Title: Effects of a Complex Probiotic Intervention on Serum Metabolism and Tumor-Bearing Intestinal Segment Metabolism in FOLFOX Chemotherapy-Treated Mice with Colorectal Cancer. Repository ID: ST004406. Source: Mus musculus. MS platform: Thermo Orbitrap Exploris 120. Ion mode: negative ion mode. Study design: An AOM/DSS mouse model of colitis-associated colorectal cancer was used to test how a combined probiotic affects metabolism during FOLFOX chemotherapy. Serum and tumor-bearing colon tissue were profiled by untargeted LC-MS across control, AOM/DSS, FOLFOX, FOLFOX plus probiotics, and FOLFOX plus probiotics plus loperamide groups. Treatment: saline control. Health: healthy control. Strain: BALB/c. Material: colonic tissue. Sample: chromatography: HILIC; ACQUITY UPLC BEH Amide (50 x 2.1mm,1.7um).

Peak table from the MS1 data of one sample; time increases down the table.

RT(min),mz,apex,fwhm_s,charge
3.34,563.464,1.5e5,4,-
3.34,1003.911,1.4e5,6,-
3.35,180.990,1.1e6,4,-
3.35,203.028,8.0e5,3,-
3.35,196.993,8.0e5,2,-
3.35,87.008,7.1e5,4,-
3.35,331.042,5.8e5,3,-
3.35,254.006,5.3e5,3,-
3.35,231.026,5.3e5,3,-
3.35,191.019,5.1e5,6,-
3.35,94.980,4.1e5,4,-
3.35,599.454,3.2e5,13,2
3.35,199.000,3.1e5,2,-
3.35,593.474,2.8e5,4,-
3.35,740.972,2.4e5,13,-
3.35,173.957,2.2e5,5,-
3.35,765.914,1.5e5,11,-
3.35,361.235,1.5e5,7,-
3.35,881.895,1.3e5,9,-
3.36,565.966,1.1e6,13,-
3.36,155.020,7.1e5,4,-
3.36,692.936,7.0e5,11,-
3.36,75.008,6.9e5,3,-
3.36,101.980,5.2e5,21,-
3.36,700.952,5.0e5,11,-
3.36,745.917,4.5e5,11,-
3.36,546.472,3.6e5,12,-
3.36,693.437,2.8e5,10,-
3.36,135.970,2.7e5,19,-
3.36,619.451,2.4e5,12,-
3.36,921.906,2.1e5,5,-
3.36,798.900,2.0e5,11,-
3.36,908.913,2.0e5,13,-
3.36,463.968,1.8e5,13,-
3.36,817.922,1.6e5,3,-
3.37,504.969,7.6e5,14,-
3.37,191.067,4.8e5,3,-
3.37,671.931,4.3e5,9,-
3.37,681.959,3.4e5,13,-
3.37,640.455,3.3e5,11,-
